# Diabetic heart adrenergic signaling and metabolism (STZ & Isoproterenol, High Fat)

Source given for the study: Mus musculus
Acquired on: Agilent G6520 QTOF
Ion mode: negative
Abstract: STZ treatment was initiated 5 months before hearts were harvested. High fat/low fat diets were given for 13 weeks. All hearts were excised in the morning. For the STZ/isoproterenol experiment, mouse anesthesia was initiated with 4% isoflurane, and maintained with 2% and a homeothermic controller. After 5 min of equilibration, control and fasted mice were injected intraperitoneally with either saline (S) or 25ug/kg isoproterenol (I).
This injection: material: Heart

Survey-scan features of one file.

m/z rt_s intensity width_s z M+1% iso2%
275.109 539 1.0e3 11 - - -
465.146 539 7.4e2 9 - - -
257.048 540 9.6e2 40 - - -
270.941 541 7.1e2 4 - - -
204.914 542 8.6e2 27 - - -
444.134 543 9.1e2 38 - - -
176.923 543 7.1e2 23 - - -
181.005 544 1.5e3 37 - - -
599.233 544 1.0e3 75 - - -
227.201 544 7.3e2 28 - - -
807.984 547 1.1e3 4 - - -
564.790 549 7.6e2 50 - - -
412.816 550 1.2e3 13 - - -
274.057 550 9.0e2 26 - - -
250.836 550 7.7e2 36 - - -
258.916 551 7.9e2 20 - - -
177.040 552 1.3e3 53 - - -
235.002 552 8.3e2 11 - - -
421.228 552 8.2e2 47 - - -
208.072 553 1.5e3 73 - - -
354.861 553 1.3e3 12 - - -
234.999 553 9.9e2 14 - - -
508.780 553 7.9e2 17 - - -
156.956 554 1.7e3 93 - - -
138.944 554 1.5e3 53 - - -
402.811 554 1.3e3 76 - - -
255.031 554 1.1e3 38 - - -
518.773 554 7.0e2 9 - - -
305.023 554 7.0e2 6 - - -
116.930 555 1.3e3 97 - - -
140.936 555 1.1e3 80 - - -
193.055 556 9.8e2 7 - - -
152.885 556 8.8e2 42 - - -
118.969 556 8.3e2 12 - - -
510.772 556 7.3e2 54 - - -
452.812 558 9.5e2 40 - - -
412.819 559 1.6e3 66 - - -
406.163 559 8.8e2 12 - - -
209.068 561 7.9e2 18 - - -
325.033 562 1.2e3 23 - - -
